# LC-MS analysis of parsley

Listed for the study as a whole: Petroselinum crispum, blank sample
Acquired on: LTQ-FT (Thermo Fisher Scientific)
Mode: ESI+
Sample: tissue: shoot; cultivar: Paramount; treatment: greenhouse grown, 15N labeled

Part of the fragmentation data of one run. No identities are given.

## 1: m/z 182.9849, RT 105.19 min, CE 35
{"msms": [[141.8261, 100.0]]}

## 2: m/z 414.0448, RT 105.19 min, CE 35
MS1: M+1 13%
{"msms": [[291.9996, 16.6], [294.1073, 100.0], [318.0853, 13.0], [323.3821, 9.3], [324.1682, 44.1], [367.3903, 8.3], [372.8228, 15.6], [384.0911, 16.7], [395.3273, 42.7], [396.2625, 28.0]]}

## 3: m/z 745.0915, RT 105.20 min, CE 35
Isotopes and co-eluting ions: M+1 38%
{"msms": [[571.9455, 7.2], [703.3215, 4.7], [703.9849, 100.0], [720.9520, 5.1], [721.6909, 13.5]]}

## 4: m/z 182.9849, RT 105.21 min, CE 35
{"msms": [[141.8430, 100.0]]}

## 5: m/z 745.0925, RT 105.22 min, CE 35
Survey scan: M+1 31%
{"msms": [[673.8454, 4.9], [703.9340, 100.0], [720.7897, 2.3], [721.5499, 13.1]]}

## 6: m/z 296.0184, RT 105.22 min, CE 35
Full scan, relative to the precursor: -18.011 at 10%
{"msms": [[173.9498, 9.3], [183.9034, 9.5], [185.9833, 2.5], [199.9322, 6.7], [202.0498, 2.9], [203.9154, 7.3], [218.9801, 7.2], [235.8392, 5.9], [260.0903, 12.5], [278.0194, 100.0]]}

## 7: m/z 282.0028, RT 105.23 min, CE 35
{"msms": [[169.9538, 5.2], [173.8834, 27.4], [191.9937, 5.0], [199.8347, 100.0], [201.0124, 4.7], [235.8524, 41.9], [241.0365, 6.5], [263.8940, 8.9], [265.0782, 18.8], [266.0235, 17.4]]}

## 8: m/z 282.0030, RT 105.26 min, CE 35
{"msms": [[173.9751, 28.1], [199.8190, 100.0], [201.0263, 3.7], [217.8171, 5.8], [235.9340, 37.9], [240.8790, 6.1], [260.9186, 4.9], [263.9506, 5.0], [265.0126, 28.9], [266.0897, 29.9]]}

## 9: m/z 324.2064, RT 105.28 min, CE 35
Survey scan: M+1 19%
{"msms": [[212.1089, 3.3], [233.9647, 5.9], [268.1591, 100.0], [305.9907, 5.7]]}

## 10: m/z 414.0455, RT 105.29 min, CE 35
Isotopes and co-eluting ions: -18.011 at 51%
{"msms": [[292.0349, 28.8], [293.9907, 100.0], [306.0332, 17.9], [318.1872, 14.7], [323.9435, 30.6], [369.8557, 16.2], [390.2293, 12.7], [395.1248, 67.6], [396.0327, 36.0], [404.9191, 29.6]]}

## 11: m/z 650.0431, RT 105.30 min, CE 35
{"msms": [[271.1391, 100.0], [411.4234, 38.2], [538.3154, 39.2], [544.3822, 41.3], [589.4258, 33.8], [593.0942, 40.1], [603.7288, 27.8], [631.2472, 80.9], [632.9187, 28.9], [640.4103, 41.4]]}

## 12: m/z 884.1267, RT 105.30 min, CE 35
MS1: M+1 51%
{"msms": [[486.0562, 24.6], [506.1240, 30.6], [571.9837, 16.0], [703.4644, 13.9], [704.0773, 100.0], [754.2393, 15.9], [765.4592, 17.0], [800.0613, 63.8], [832.2266, 15.4], [842.1346, 56.7]]}

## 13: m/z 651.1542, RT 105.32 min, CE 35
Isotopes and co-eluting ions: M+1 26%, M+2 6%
{"msms": [[271.0809, 100.0], [272.0670, 66.1], [273.0153, 64.9], [434.6829, 9.9], [470.8760, 11.6], [519.0487, 19.0], [520.2669, 42.6], [521.1916, 76.7], [567.1949, 10.9], [634.9596, 6.3]]}

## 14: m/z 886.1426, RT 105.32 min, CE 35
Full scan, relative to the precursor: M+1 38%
{"msms": [[342.0651, 8.7], [486.0636, 18.5], [506.1724, 27.0], [571.9665, 8.7], [617.9783, 10.0], [704.0038, 100.0], [704.9981, 9.2], [765.8122, 10.9], [800.1309, 30.7], [842.2071, 45.8]]}

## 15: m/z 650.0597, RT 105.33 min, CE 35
{"msms": [[270.1024, 79.2], [270.9783, 100.0], [411.0775, 37.6], [531.8256, 47.2], [564.3478, 69.4], [581.1374, 49.7], [595.8943, 67.7], [607.7109, 86.6], [615.6288, 38.4], [630.9667, 43.8]]}

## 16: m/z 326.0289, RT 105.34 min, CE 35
{"msms": [[173.8528, 6.8], [199.9552, 11.6], [235.8379, 8.6], [254.0921, 7.1], [268.1536, 18.9], [269.1377, 85.3], [270.1855, 6.2], [295.9823, 7.5], [305.1282, 4.2], [308.0354, 100.0]]}

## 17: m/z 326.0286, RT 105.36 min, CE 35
{"msms": [[173.9352, 7.8], [199.9678, 11.0], [229.8995, 5.2], [235.7599, 10.2], [253.9996, 11.0], [268.1770, 17.6], [269.1263, 85.4], [270.1154, 9.2], [295.8672, 6.1], [307.9845, 100.0]]}

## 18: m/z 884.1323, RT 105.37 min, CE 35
{"msms": [[704.1171, 38.8], [763.8914, 100.0], [775.8834, 23.1], [787.7534, 7.3], [793.8913, 6.2], [798.2341, 6.8], [823.6205, 9.6], [824.2640, 8.9], [840.1438, 12.5], [865.6903, 25.7]]}

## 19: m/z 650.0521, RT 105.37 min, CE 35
{"msms": [[270.2394, 36.9], [271.1165, 65.9], [538.0410, 38.1], [591.0823, 35.7], [593.2477, 93.4], [598.2549, 35.1], [606.5734, 41.5], [611.4052, 37.1], [631.8833, 91.7], [632.7001, 100.0]]}

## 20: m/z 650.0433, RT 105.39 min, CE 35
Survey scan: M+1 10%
{"msms": [[271.1506, 38.9], [593.4532, 43.4], [611.9882, 42.4], [613.4540, 31.2], [620.9124, 23.4], [624.7632, 38.0], [631.3043, 100.0], [632.3057, 24.4], [639.7625, 32.9], [640.4562, 47.0]]}

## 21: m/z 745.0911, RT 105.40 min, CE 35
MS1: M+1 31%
{"msms": [[572.6280, 3.8], [674.7619, 4.0], [685.9786, 6.0], [700.0373, 5.6], [703.9903, 11.3], [704.9776, 100.0], [722.1174, 14.0], [727.0859, 5.9], [727.9112, 4.3], [730.3837, 6.0]]}

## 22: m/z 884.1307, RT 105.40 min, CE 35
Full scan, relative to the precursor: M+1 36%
{"msms": [[701.8099, 21.7], [704.1169, 22.5], [742.8813, 7.8], [763.8904, 100.0], [776.0168, 19.5], [793.9011, 7.6], [798.9135, 5.7], [823.9730, 10.7], [840.0515, 17.4], [866.0220, 13.0]]}

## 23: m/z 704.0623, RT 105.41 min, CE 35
{"msms": [[410.1912, 15.7], [426.0689, 57.5], [450.1146, 20.5], [486.0970, 100.0], [571.9526, 36.2], [599.6827, 15.5], [617.9410, 11.7], [637.7797, 14.5], [655.9548, 15.1], [673.9088, 21.1]]}

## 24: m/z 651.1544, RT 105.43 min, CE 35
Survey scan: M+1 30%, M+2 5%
{"msms": [[271.0109, 100.0], [433.0150, 4.6], [475.1929, 2.8], [519.1006, 60.7], [564.9812, 5.9]]}

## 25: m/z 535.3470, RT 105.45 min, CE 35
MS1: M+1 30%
{"msms": [[255.0474, 26.2], [283.3050, 21.7], [476.0135, 100.0], [519.3235, 46.6], [520.4390, 43.5]]}
